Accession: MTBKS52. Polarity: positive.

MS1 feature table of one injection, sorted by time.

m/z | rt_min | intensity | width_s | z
599.607 | 3.88 | 1.4e1 | 2 | -
233.091 | 3.89 | 4.2e1 | 3 | -
209.158 | 3.92 | 4.6e1 | 2 | -
663.084 | 3.92 | 1.9e1 | 5 | -
633.148 | 3.93 | 4.7e1 | 3 | 1
628.171 | 3.93 | 1.5e1 | 4 | -
696.076 | 3.93 | 1.2e1 | 4 | -
333.047 | 3.94 | 1.7e1 | 4 | -
102.010 | 3.95 | 1.1e1 | 7 | -
186.961 | 3.96 | 3.3e1 | 23 | -
640.284 | 3.97 | 2.6e1 | 3 | -
112.018 | 3.97 | 1.6e1 | 6 | -
102.014 | 3.97 | 9.4e0 | 10 | -
158.008 | 3.97 | 2.9e1 | 11 | -
115.970 | 3.97 | 1.6e1 | 6 | -
110.019 | 4.03 | 1.5e1 | 7 | -
652.818 | 4.03 | 4.3e1 | 4 | -
357.111 | 4.03 | 1.1e1 | 4 | -
561.046 | 4.04 | 1.1e1 | 3 | -
451.132 | 4.06 | 2.7e1 | 4 | -
182.976 | 4.06 | 1.1e1 | 5 | -
171.993 | 4.06 | 9.1e0 | 9 | -
156.973 | 4.07 | 1.0e1 | 4 | -
727.212 | 4.08 | 5.3e1 | 4 | -
612.176 | 4.08 | 2.3e1 | 6 | -
592.254 | 4.11 | 1.9e1 | 4 | -
431.107 | 4.12 | 5.0e1 | 2 | -
169.055 | 4.12 | 1.5e1 | 2 | -
691.329 | 4.14 | 1.0e1 | 3 | -
618.078 | 4.15 | 5.1e1 | 4 | -
548.163 | 4.15 | 4.3e1 | 3 | -
619.071 | 4.15 | 3.4e1 | 4 | -
1183.238 | 4.15 | 3.2e1 | 3 | -
1130.325 | 4.15 | 2.6e1 | 2 | -
310.044 | 4.15 | 1.9e1 | 3 | -
145.938 | 4.15 | 1.0e1 | 4 | -
587.142 | 4.16 | 5.0e1 | 3 | -
610.272 | 4.16 | 3.4e1 | 7 | -
330.557 | 4.16 | 3.3e1 | 3 | -
618.566 | 4.16 | 1.9e1 | 3 | -
1693.470 | 4.16 | 9.6e0 | 2 | -
667.100 | 4.17 | 1.2e1 | 4 | -
128.953 | 4.18 | 4.1e1 | 7 | -
334.074 | 4.19 | 1.7e1 | 4 | -
563.209 | 4.19 | 1.5e1 | 4 | -
159.107 | 4.19 | 2.4e1 | 4 | -
100.511 | 4.20 | 1.4e1 | 5 | -
757.236 | 4.21 | 2.3e1 | 4 | -
141.964 | 4.22 | 3.1e1 | 32 | -
177.062 | 4.22 | 1.5e1 | 3 | -
592.274 | 4.22 | 9.1e0 | 5 | -
159.970 | 4.23 | 1.3e1 | 4 | -
128.957 | 4.24 | 4.7e1 | 8 | -
156.970 | 4.24 | 1.1e1 | 4 | -
110.020 | 4.25 | 1.1e1 | 3 | -
139.026 | 4.25 | 1.1e1 | 4 | -
145.938 | 4.27 | 1.0e1 | 4 | -
531.052 | 4.28 | 9.1e0 | 4 | -
1783.481 | 4.29 | 3.5e1 | 3 | 1
1836.414 | 4.29 | 2.9e1 | 3 | -
536.233 | 4.30 | 2.8e1 | 3 | -
694.098 | 4.30 | 1.7e1 | 4 | -
594.154 | 4.30 | 1.7e1 | 5 | -
945.163 | 4.30 | 1.5e1 | 3 | 2
1840.410 | 4.30 | 1.2e1 | 2 | -
619.138 | 4.30 | 3.3e1 | 4 | -
633.128 | 4.30 | 2.5e1 | 3 | -
618.163 | 4.30 | 2.0e1 | 3 | -
540.586 | 4.30 | 9.1e0 | 3 | -
666.205 | 4.32 | 1.5e1 | 2 | -
787.241 | 4.33 | 1.4e1 | 4 | -
128.954 | 4.34 | 4.3e1 | 6 | -
817.220 | 4.35 | 1.4e1 | 4 | -
114.973 | 4.35 | 1.2e1 | 16 | -
156.973 | 4.35 | 1.1e1 | 3 | -
186.959 | 4.35 | 3.4e1 | 9 | -
158.008 | 4.35 | 2.9e1 | 13 | -
102.013 | 4.35 | 1.2e1 | 5 | -
130.011 | 4.36 | 1.4e1 | 3 | -
105.038 | 4.38 | 3.2e1 | 3 | -
518.225 | 4.38 | 2.8e1 | 5 | -
112.019 | 4.38 | 1.4e1 | 12 | -
145.936 | 4.38 | 1.0e1 | 4 | -
756.197 | 4.39 | 2.6e1 | 3 | -
577.156 | 4.39 | 1.1e1 | 3 | -
664.096 | 4.40 | 2.4e1 | 4 | -
651.632 | 4.41 | 2.3e1 | 3 | 2
683.112 | 4.41 | 1.4e1 | 4 | -
1411.385 | 4.42 | 5.3e1 | 2 | -
819.204 | 4.42 | 5.0e1 | 3 | -
649.150 | 4.42 | 3.7e1 | 3 | -
841.136 | 4.42 | 3.2e1 | 4 | -
801.187 | 4.42 | 2.9e1 | 4 | -
559.056 | 4.42 | 2.8e1 | 4 | -
785.194 | 4.42 | 2.2e1 | 4 | -
235.191 | 4.43 | 1.5e1 | 6 | -
1247.339 | 4.43 | 1.3e1 | 3 | -
676.100 | 4.43 | 1.3e1 | 3 | -
579.177 | 4.44 | 4.2e1 | 9 | -
624.181 | 4.44 | 3.9e1 | 3 | -
340.053 | 4.44 | 2.1e1 | 4 | -
158.006 | 4.45 | 2.1e1 | 3 | -
611.171 | 4.45 | 2.0e1 | 11 | -
804.438 | 4.46 | 2.4e1 | 3 | -
172.000 | 4.47 | 9.5e0 | 3 | -
737.086 | 4.49 | 2.1e1 | 4 | 3
235.183 | 4.49 | 1.3e1 | 4 | -
154.998 | 4.50 | 1.3e1 | 4 | -
117.964 | 4.50 | 9.8e0 | 5 | -
111.024 | 4.51 | 3.5e1 | 8 | -
801.235 | 4.51 | 3.1e1 | 3 | -
112.963 | 4.51 | 1.0e1 | 6 | -
596.175 | 4.52 | 4.6e1 | 8 | 1
715.151 | 4.52 | 2.8e1 | 2 | -
685.159 | 4.52 | 2.7e1 | 3 | -
597.171 | 4.53 | 1.8e1 | 9 | -
279.172 | 4.54 | 4.6e1 | 4 | -
111.987 | 4.54 | 1.7e1 | 14 | -
102.015 | 4.55 | 1.3e1 | 13 | -
114.974 | 4.55 | 1.1e1 | 4 | -
159.971 | 4.55 | 1.0e1 | 5 | -
141.963 | 4.57 | 3.5e1 | 16 | -
128.955 | 4.57 | 4.5e1 | 27 | -
609.193 | 4.57 | 3.6e1 | 3 | -
145.938 | 4.57 | 1.6e1 | 3 | -
171.994 | 4.57 | 1.3e1 | 5 | -
139.986 | 4.60 | 1.1e1 | 5 | -
154.999 | 4.61 | 1.1e1 | 3 | -
348.177 | 4.62 | 1.6e1 | 3 | -
169.985 | 4.62 | 1.4e1 | 12 | -
370.246 | 4.63 | 4.3e1 | 4 | -
356.237 | 4.63 | 2.8e1 | 3 | -
100.510 | 4.63 | 1.1e1 | 5 | -
163.135 | 4.63 | 2.2e1 | 3 | -
437.994 | 4.63 | 2.1e1 | 3 | -
554.226 | 4.63 | 1.2e1 | 4 | -
193.089 | 4.64 | 2.3e1 | 3 | -
115.970 | 4.64 | 1.3e1 | 13 | -
543.186 | 4.65 | 2.8e1 | 3 | -
468.239 | 4.66 | 2.2e1 | 4 | -
165.058 | 4.68 | 3.5e1 | 4 | -
609.191 | 4.68 | 2.8e1 | 4 | -
595.177 | 4.68 | 5.1e1 | 5 | 1
158.009 | 4.68 | 2.7e1 | 4 | -
540.244 | 4.69 | 2.3e1 | 4 | -
313.149 | 4.69 | 2.1e1 | 2 | -
112.019 | 4.69 | 1.7e1 | 14 | -
141.965 | 4.73 | 3.3e1 | 7 | -
117.942 | 4.73 | 1.3e1 | 6 | -
831.245 | 4.74 | 4.2e1 | 2 | -
577.161 | 4.74 | 2.7e1 | 8 | -
655.192 | 4.75 | 3.2e1 | 3 | -
159.967 | 4.77 | 1.3e1 | 13 | -
158.010 | 4.79 | 2.5e1 | 3 | -
139.028 | 4.79 | 9.2e0 | 5 | -
186.961 | 4.79 | 3.9e1 | 33 | -
285.179 | 4.79 | 3.8e1 | 4 | -
596.186 | 4.80 | 1.1e1 | 2 | -
171.996 | 4.82 | 1.1e1 | 10 | -
207.071 | 4.83 | 2.1e1 | 4 | -
854.141 | 4.84 | 4.4e1 | 4 | -
165.062 | 4.84 | 3.2e1 | 4 | -
417.163 | 4.84 | 1.4e1 | 5 | -
679.102 | 4.85 | 2.4e1 | 5 | -
429.075 | 4.85 | 1.9e1 | 3 | -
115.969 | 4.85 | 1.4e1 | 8 | -
624.288 | 4.85 | 3.5e1 | 5 | -
839.167 | 4.85 | 1.3e1 | 3 | -
854.153 | 4.86 | 4.7e1 | 4 | -
800.222 | 4.86 | 3.5e1 | 5 | -
812.681 | 4.86 | 2.4e1 | 2 | -
1571.461 | 4.86 | 2.2e1 | 3 | -
649.089 | 4.87 | 2.8e1 | 4 | 1
785.197 | 4.87 | 1.9e1 | 4 | -
814.184 | 4.87 | 1.5e1 | 3 | -
1564.340 | 4.87 | 1.4e1 | 3 | -
1256.265 | 4.87 | 1.0e1 | 4 | -
1594.361 | 4.88 | 3.8e1 | 3 | 1
1541.423 | 4.88 | 3.3e1 | 3 | -
798.171 | 4.88 | 2.9e1 | 4 | 2
824.633 | 4.88 | 1.6e1 | 4 | -
415.070 | 4.88 | 1.1e1 | 3 | -
827.151 | 4.89 | 3.6e1 | 3 | -
414.070 | 4.89 | 2.3e1 | 3 | -
509.135 | 4.90 | 4.8e1 | 3 | -
625.185 | 4.90 | 2.6e1 | 6 | -
385.133 | 4.91 | 5.0e1 | 4 | -
595.176 | 4.91 | 3.9e1 | 6 | -
169.980 | 4.92 | 1.3e1 | 5 | -
114.977 | 4.92 | 1.3e1 | 7 | -
596.294 | 4.93 | 2.3e1 | 3 | -
112.018 | 4.93 | 1.9e1 | 4 | -
159.972 | 4.93 | 1.4e1 | 4 | -
597.278 | 4.93 | 9.2e0 | 2 | -
516.166 | 4.95 | 2.8e1 | 2 | -
677.217 | 4.95 | 2.6e1 | 2 | -
158.007 | 4.96 | 3.3e1 | 10 | -
578.176 | 4.96 | 1.3e1 | 6 | -
355.125 | 4.96 | 3.8e1 | 3 | -
154.997 | 4.96 | 1.2e1 | 3 | -
567.174 | 4.97 | 4.5e1 | 3 | -
115.966 | 4.98 | 1.1e1 | 4 | -
102.016 | 5.01 | 1.1e1 | 2 | -
773.233 | 5.01 | 1.1e1 | 4 | -
594.276 | 5.03 | 4.9e1 | 7 | -
569.324 | 5.03 | 2.0e1 | 4 | -
534.217 | 5.03 | 1.2e1 | 5 | -
802.218 | 5.03 | 1.1e1 | 4 | -
141.965 | 5.04 | 3.3e1 | 16 | -
331.086 | 5.04 | 1.7e1 | 4 | -
114.971 | 5.04 | 1.0e1 | 5 | -
655.189 | 5.05 | 4.1e1 | 3 | -
141.962 | 5.06 | 3.1e1 | 7 | -
493.136 | 5.06 | 1.4e1 | 2 | -
589.201 | 5.07 | 5.2e1 | 3 | -
112.959 | 5.07 | 1.2e1 | 5 | -
130.008 | 5.08 | 1.4e1 | 4 | -
594.282 | 5.09 | 3.4e1 | 4 | -
509.133 | 5.10 | 3.5e1 | 3 | -
177.059 | 5.10 | 1.0e1 | 4 | -
171.997 | 5.10 | 9.1e0 | 10 | -
158.009 | 5.11 | 3.1e1 | 18 | -
169.977 | 5.12 | 1.1e1 | 6 | -
594.272 | 5.13 | 2.8e1 | 6 | -
787.225 | 5.15 | 3.7e1 | 4 | -
115.967 | 5.18 | 1.8e1 | 5 | -
141.965 | 5.19 | 3.4e1 | 6 | -
112.018 | 5.19 | 1.9e1 | 12 | -
128.955 | 5.22 | 4.7e1 | 29 | -
357.135 | 5.22 | 1.6e1 | 4 | -
209.158 | 5.23 | 2.9e1 | 3 | -
100.510 | 5.23 | 1.4e1 | 8 | -
263.977 | 5.23 | 2.8e1 | 3 | -
143.964 | 5.23 | 1.2e1 | 5 | -
105.034 | 5.24 | 2.5e1 | 3 | -
112.018 | 5.24 | 2.0e1 | 9 | -
156.970 | 5.24 | 9.4e0 | 3 | -
111.987 | 5.25 | 1.8e1 | 12 | -
550.250 | 5.25 | 1.3e1 | 2 | -
891.203 | 5.26 | 1.2e1 | 3 | -
115.968 | 5.26 | 1.2e1 | 8 | -
186.967 | 5.27 | 3.3e1 | 5 | -
145.934 | 5.27 | 1.4e1 | 9 | -
163.044 | 5.28 | 1.1e1 | 3 | -
590.081 | 5.29 | 2.2e1 | 5 | -
522.258 | 5.29 | 3.9e1 | 5 | 1
354.095 | 5.29 | 3.6e1 | 4 | -
141.968 | 5.29 | 2.7e1 | 3 | -
110.020 | 5.29 | 1.6e1 | 5 | -
112.960 | 5.29 | 1.5e1 | 5 | -
829.194 | 5.29 | 1.3e1 | 4 | -
1042.192 | 5.30 | 1.8e1 | 3 | -
330.078 | 5.30 | 1.1e1 | 5 | -
102.017 | 5.32 | 1.3e1 | 6 | -
154.979 | 5.32 | 1.2e1 | 7 | -
469.056 | 5.33 | 1.6e1 | 4 | -
507.118 | 5.34 | 1.8e1 | 4 | -
209.162 | 5.34 | 1.6e1 | 3 | -
133.105 | 5.35 | 4.1e1 | 2 | -
195.144 | 5.35 | 3.4e1 | 4 | -
149.134 | 5.35 | 2.0e1 | 3 | -
186.964 | 5.37 | 3.3e1 | 5 | -
169.987 | 5.38 | 1.5e1 | 9 | -
128.954 | 5.39 | 4.9e1 | 9 | -
520.240 | 5.39 | 3.1e1 | 9 | -
102.013 | 5.39 | 1.0e1 | 7 | -
241.893 | 5.39 | 1.1e1 | 5 | -
111.984 | 5.40 | 2.4e1 | 4 | -
835.266 | 5.40 | 2.0e1 | 2 | -
110.019 | 5.40 | 1.6e1 | 4 | -
115.967 | 5.43 | 1.1e1 | 4 | -
102.017 | 5.45 | 1.0e1 | 4 | -
128.957 | 5.46 | 5.2e1 | 16 | -
659.208 | 5.46 | 3.1e1 | 3 | -
720.230 | 5.46 | 2.6e1 | 3 | -
117.937 | 5.46 | 1.7e1 | 5 | -
744.220 | 5.49 | 2.7e1 | 3 | -
145.931 | 5.49 | 1.0e1 | 7 | -
655.181 | 5.51 | 1.7e1 | 4 | -
130.012 | 5.51 | 1.8e1 | 30 | -
495.148 | 5.52 | 2.8e1 | 4 | -
158.005 | 5.52 | 2.2e1 | 3 | -
745.210 | 5.53 | 4.8e1 | 3 | -
331.093 | 5.53 | 3.3e1 | 3 | -
100.515 | 5.53 | 1.3e1 | 2 | -
761.243 | 5.53 | 9.6e0 | 5 | -
754.265 | 5.54 | 3.4e1 | 4 | -
771.224 | 5.54 | 2.4e1 | 4 | -
761.204 | 5.56 | 1.1e1 | 5 | -
801.227 | 5.57 | 4.6e1 | 4 | -
169.983 | 5.59 | 1.5e1 | 10 | -
117.941 | 5.59 | 1.2e1 | 2 | -
114.976 | 5.60 | 1.4e1 | 8 | -
154.993 | 5.61 | 1.1e1 | 7 | -
156.970 | 5.61 | 1.2e1 | 6 | -
100.511 | 5.61 | 1.0e1 | 7 | -
236.945 | 5.61 | 1.0e1 | 5 | -
186.963 | 5.62 | 3.5e1 | 7 | -
111.987 | 5.62 | 2.4e1 | 14 | -
661.217 | 5.63 | 1.1e1 | 3 | -
149.961 | 5.65 | 9.8e0 | 5 | -
599.305 | 5.66 | 3.8e1 | 2 | -
114.973 | 5.66 | 1.7e1 | 2 | -
519.255 | 5.66 | 1.4e1 | 3 | -
771.251 | 5.67 | 1.3e1 | 3 | -
564.298 | 5.67 | 1.0e1 | 5 | -
803.246 | 5.67 | 4.5e1 | 4 | -
158.007 | 5.67 | 2.5e1 | 4 | -
145.933 | 5.70 | 1.5e1 | 8 | -
128.956 | 5.71 | 5.2e1 | 15 | -
184.990 | 5.72 | 1.5e1 | 5 | -
186.964 | 5.72 | 4.2e1 | 8 | -
771.223 | 5.74 | 4.8e1 | 4 | -
139.992 | 5.75 | 1.6e1 | 10 | -
773.247 | 5.75 | 1.3e1 | 4 | -
100.507 | 5.76 | 1.1e1 | 6 | -
330.078 | 5.77 | 1.8e1 | 3 | -
331.090 | 5.78 | 3.5e1 | 3 | -
143.968 | 5.78 | 1.0e1 | 3 | -
331.084 | 5.78 | 3.1e1 | 4 | -
111.985 | 5.80 | 2.0e1 | 10 | -
581.156 | 5.80 | 1.7e1 | 2 | -
666.225 | 5.80 | 1.2e1 | 2 | -
186.960 | 5.81 | 3.9e1 | 4 | -
159.968 | 5.82 | 1.4e1 | 7 | -
745.206 | 5.83 | 1.6e1 | 3 | -
165.029 | 5.85 | 1.4e1 | 4 | -
154.996 | 5.87 | 1.5e1 | 6 | -
1209.261 | 5.88 | 1.0e1 | 5 | -
111.524 | 5.89 | 1.0e1 | 7 | -
831.256 | 5.89 | 2.0e1 | 5 | -
171.153 | 5.89 | 1.5e1 | 5 | -
139.041 | 5.90 | 2.7e1 | 4 | -
121.033 | 5.90 | 1.5e1 | 4 | -
237.963 | 5.91 | 3.0e1 | 4 | -
1048.349 | 5.91 | 2.5e1 | 7 | -
145.939 | 5.91 | 1.2e1 | 4 | -
158.009 | 5.92 | 2.7e1 | 16 | -
171.999 | 5.93 | 1.2e1 | 5 | -
689.215 | 5.94 | 1.7e1 | 4 | -
1209.464 | 5.94 | 1.1e1 | 8 | -
1023.659 | 5.95 | 2.1e1 | 5 | -
114.973 | 5.95 | 1.2e1 | 5 | -
1285.936 | 5.96 | 2.2e1 | 3 | -
1209.925 | 5.96 | 1.0e1 | 4 | -
745.203 | 5.99 | 2.8e1 | 3 | 1
159.965 | 5.99 | 1.3e1 | 4 | -
110.021 | 6.00 | 2.2e1 | 33 | -
114.976 | 6.01 | 1.3e1 | 4 | -
100.508 | 6.01 | 1.2e1 | 8 | -
111.985 | 6.02 | 3.0e1 | 11 | -
159.975 | 6.03 | 1.5e1 | 5 | -
145.937 | 6.05 | 1.3e1 | 3 | -
1048.555 | 6.05 | 1.2e1 | 2 | -
158.009 | 6.06 | 2.5e1 | 4 | -
139.996 | 6.06 | 9.7e0 | 3 | -
100.512 | 6.07 | 1.2e1 | 8 | -
659.213 | 6.08 | 2.3e1 | 3 | -
130.009 | 6.08 | 1.1e1 | 7 | -
115.969 | 6.11 | 1.6e1 | 7 | -
629.142 | 6.12 | 2.9e1 | 3 | -
114.974 | 6.12 | 1.2e1 | 8 | -
156.969 | 6.12 | 9.4e0 | 7 | -
689.218 | 6.15 | 5.3e1 | 6 | -
145.933 | 6.16 | 2.0e1 | 6 | -
141.963 | 6.16 | 3.4e1 | 4 | -
154.997 | 6.17 | 1.2e1 | 10 | -
117.937 | 6.17 | 1.1e1 | 5 | -
169.977 | 6.19 | 1.4e1 | 6 | -
112.967 | 6.21 | 1.3e1 | 5 | -
115.969 | 6.22 | 1.5e1 | 7 | -
141.967 | 6.23 | 3.7e1 | 6 | -
689.213 | 6.28 | 3.7e1 | 4 | -
184.986 | 6.28 | 9.7e0 | 6 | -
158.007 | 6.29 | 3.2e1 | 30 | -
111.526 | 6.30 | 1.2e1 | 3 | -
139.995 | 6.30 | 1.1e1 | 4 | -
241.885 | 6.30 | 1.0e1 | 5 | -
161.136 | 6.32 | 1.9e1 | 3 | -
399.206 | 6.32 | 1.6e1 | 3 | -
156.973 | 6.32 | 1.2e1 | 8 | -
197.162 | 6.33 | 2.3e1 | 3 | -
139.988 | 6.33 | 1.7e1 | 5 | -
669.191 | 6.36 | 4.8e1 | 3 | 1
111.987 | 6.36 | 2.2e1 | 10 | -
475.128 | 6.36 | 1.7e1 | 3 | -
100.512 | 6.38 | 1.3e1 | 9 | -
559.184 | 6.40 | 3.1e1 | 3 | -
778.233 | 6.40 | 2.4e1 | 5 | -
803.223 | 6.41 | 2.8e1 | 3 | -
177.060 | 6.41 | 2.1e1 | 4 | -
521.281 | 6.41 | 1.1e1 | 3 | -
817.202 | 6.42 | 1.3e1 | 3 | -
171.996 | 6.43 | 1.9e1 | 16 | -
112.962 | 6.44 | 1.5e1 | 4 | -
117.939 | 6.45 | 1.2e1 | 10 | -
110.020 | 6.47 | 2.5e1 | 26 | -
130.014 | 6.47 | 1.4e1 | 4 | -
419.103 | 6.48 | 4.0e1 | 3 | -
158.010 | 6.49 | 2.2e1 | 6 | -
